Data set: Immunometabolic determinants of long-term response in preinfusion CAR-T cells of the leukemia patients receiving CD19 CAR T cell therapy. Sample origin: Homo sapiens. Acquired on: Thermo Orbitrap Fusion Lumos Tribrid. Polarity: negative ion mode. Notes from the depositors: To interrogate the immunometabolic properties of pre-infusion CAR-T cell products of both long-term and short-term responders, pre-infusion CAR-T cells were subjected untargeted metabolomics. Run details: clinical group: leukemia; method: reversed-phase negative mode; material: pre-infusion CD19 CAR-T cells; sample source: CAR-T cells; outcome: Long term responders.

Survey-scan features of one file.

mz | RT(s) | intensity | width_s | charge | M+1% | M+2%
201.9991 | 599 | 1.5e5 | 8 | - | - | -
202.0328 | 600 | 8.9e4 | 3 | - | - | -
609.0186 | 601 | 5.9e4 | 16 | - | - | -
593.0061 | 601 | 5.2e4 | 2 | - | - | -
196.9862 | 601 | 5.1e4 | 13 | - | - | -
202.0464 | 602 | 1.5e5 | 6 | - | - | -
285.0172 | 602 | 5.8e4 | 29 | - | - | -
201.6819 | 603 | 1.6e5 | 5 | - | - | -
808.3122 | 604 | 1.3e5 | 8 | - | - | -
201.3520 | 606 | 1.8e5 | 10 | - | - | -
202.1087 | 606 | 1.4e5 | 3 | - | - | -
808.2853 | 606 | 1.1e5 | 12 | - | - | -
224.9992 | 606 | 6.2e4 | 16 | - | - | -
494.9911 | 606 | 4.9e4 | 8 | - | - | -
136.8920 | 606 | 1.4e5 | 3 | - | - | -
389.0235 | 606 | 5.6e4 | 44 | - | - | -
657.0195 | 606 | 5.0e4 | 5 | - | - | -
693.0369 | 607 | 6.1e4 | 14 | - | - | -
557.0055 | 607 | 5.4e4 | 48 | - | - | -
562.9954 | 607 | 5.1e4 | 17 | - | - | -
637.0118 | 607 | 5.0e4 | 19 | - | - | -
194.9068 | 608 | 1.5e5 | 6 | - | - | -
392.9808 | 608 | 7.5e4 | 22 | - | - | -
292.9859 | 608 | 6.7e4 | 7 | - | - | -
221.0038 | 608 | 6.6e4 | 90 | - | - | -
683.0334 | 608 | 5.7e4 | 11 | - | - | -
411.0271 | 608 | 5.4e4 | 45 | - | - | -
543.0283 | 608 | 5.1e4 | 7 | - | - | -
499.0406 | 608 | 5.0e4 | 15 | - | - | -
547.0592 | 608 | 4.9e4 | 22 | - | - | -
277.0104 | 608 | 4.9e4 | 65 | - | - | -
202.1025 | 608 | 3.1e5 | 6 | - | - | -
166.9939 | 608 | 1.5e5 | 110 | - | - | -
282.9819 | 608 | 7.4e4 | 71 | - | - | -
254.9876 | 608 | 6.3e4 | 60 | - | - | -
571.0219 | 608 | 4.9e4 | 5 | - | - | -
722.5144 | 609 | 1.1e5 | 18 | 1 | 43 | -
201.6851 | 610 | 3.2e5 | 4 | - | - | -
183.9922 | 610 | 2.0e5 | 96 | - | - | -
200.8604 | 611 | 6.8e4 | 47 | - | - | -
